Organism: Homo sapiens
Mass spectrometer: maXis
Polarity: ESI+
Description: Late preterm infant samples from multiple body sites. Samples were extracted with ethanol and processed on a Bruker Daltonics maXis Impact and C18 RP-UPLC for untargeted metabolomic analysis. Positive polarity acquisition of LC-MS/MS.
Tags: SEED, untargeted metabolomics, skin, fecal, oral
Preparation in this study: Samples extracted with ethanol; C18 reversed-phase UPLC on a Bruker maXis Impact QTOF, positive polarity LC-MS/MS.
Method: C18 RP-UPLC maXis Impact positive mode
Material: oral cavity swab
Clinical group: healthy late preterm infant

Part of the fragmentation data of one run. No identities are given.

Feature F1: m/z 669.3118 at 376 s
mzs = [233.0646, 337.0951, 353.1480, 353.1860, 355.2061, 369.1881, 370.1820, 371.1989, 373.2168, 374.2199, 391.2253, 392.2266, 511.1547, 669.3082]
intensities = [13, 53, 17, 7, 22, 13, 9, 26, 100, 23, 30, 10, 9, 19]

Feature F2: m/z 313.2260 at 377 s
mzs = [95.0470, 105.0307, 106.0337, 149.0555, 150.0587, 215.0163, 293.2021, 313.2259]
intensities = [1, 41, 2, 100, 6, 1, 4, 11]

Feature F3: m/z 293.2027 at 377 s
mzs = [95.0464, 105.0319, 131.0809, 151.1071, 160.9870, 174.9870, 178.9964, 192.9972, 197.0064, 215.0150, 249.0586, 267.0482, 285.0549, 293.2023]
intensities = [10, 21, 7, 43, 8, 11, 9, 13, 34, 45, 10, 7, 7, 100]

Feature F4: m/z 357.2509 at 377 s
mzs = [105.0307, 142.1571, 163.0718, 192.9974, 213.0373, 215.0120, 231.0464, 249.0565, 267.0679, 296.2502, 326.1271, 333.1121, 355.2707, 357.2502]
intensities = [10, 2, 10, 2, 2, 2, 3, 8, 3, 2, 2, 2, 4, 100]

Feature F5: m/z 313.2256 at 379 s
mzs = [95.0463, 105.0304, 106.0344, 121.0981, 149.0553, 150.0582, 174.9867, 192.9955, 197.0061, 215.0164, 249.0589, 285.0544, 293.2024, 313.2258]
intensities = [1, 36, 1, 1, 100, 6, 1, 2, 1, 2, 2, 1, 5, 28]

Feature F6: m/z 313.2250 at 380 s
mzs = [95.0463, 105.0303, 106.0334, 149.0552, 150.0586, 293.2009, 294.2056, 313.2253]
intensities = [2, 40, 2, 100, 5, 4, 1, 28]

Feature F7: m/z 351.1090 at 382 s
mzs = [85.0974, 89.0573, 95.0832, 105.0304, 133.0804, 135.1100, 149.0555, 195.1147, 197.0072, 215.0158, 229.0285, 329.1932, 349.1836, 351.1084]
intensities = [10, 10, 6, 8, 11, 4, 9, 7, 4, 5, 4, 5, 4, 100]

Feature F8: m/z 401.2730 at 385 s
mzs = [105.0304, 123.0739, 149.0551, 154.0601, 155.0678, 156.0750, 157.0805, 169.0811, 204.0372, 212.1352, 213.1407, 215.0142, 399.1709, 401.2733]
intensities = [1, 2, 2, 3, 11, 13, 2, 1, 4, 3, 1, 1, 10, 100]

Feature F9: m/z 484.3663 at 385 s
mzs = [85.0975, 89.0568, 105.0301, 133.0814, 141.1586, 149.0553, 177.1061, 185.1859, 280.2564, 327.1894, 419.2968, 429.2817, 447.2999, 467.3434]
intensities = [23, 100, 29, 82, 25, 23, 37, 21, 25, 34, 21, 31, 27, 19]

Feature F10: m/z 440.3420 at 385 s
mzs = [81.0683, 85.0976, 89.0575, 105.0300, 133.0800, 149.0540, 149.0929, 159.1094, 177.1051, 180.9797, 215.0173, 233.0708, 283.1646, 423.3141]
intensities = [17, 21, 100, 26, 89, 22, 15, 18, 28, 16, 14, 34, 26, 17]

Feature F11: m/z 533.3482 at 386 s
mzs = [105.0300, 149.0545, 150.0587, 193.0775, 307.1089, 351.1325, 415.2707, 473.2962, 501.3386, 530.3299, 531.2773, 531.3474, 533.3494]
intensities = [2, 18, 2, 2, 1, 1, 1, 1, 1, 1, 1, 6, 100]

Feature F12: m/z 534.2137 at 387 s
mzs = [105.0298, 113.0558, 149.0545, 150.0573, 193.0789, 194.0820, 278.0713, 307.1069, 347.0986, 351.1321, 531.3412, 532.3465]
intensities = [9, 3, 100, 11, 10, 1, 2, 1, 2, 3, 2, 1]
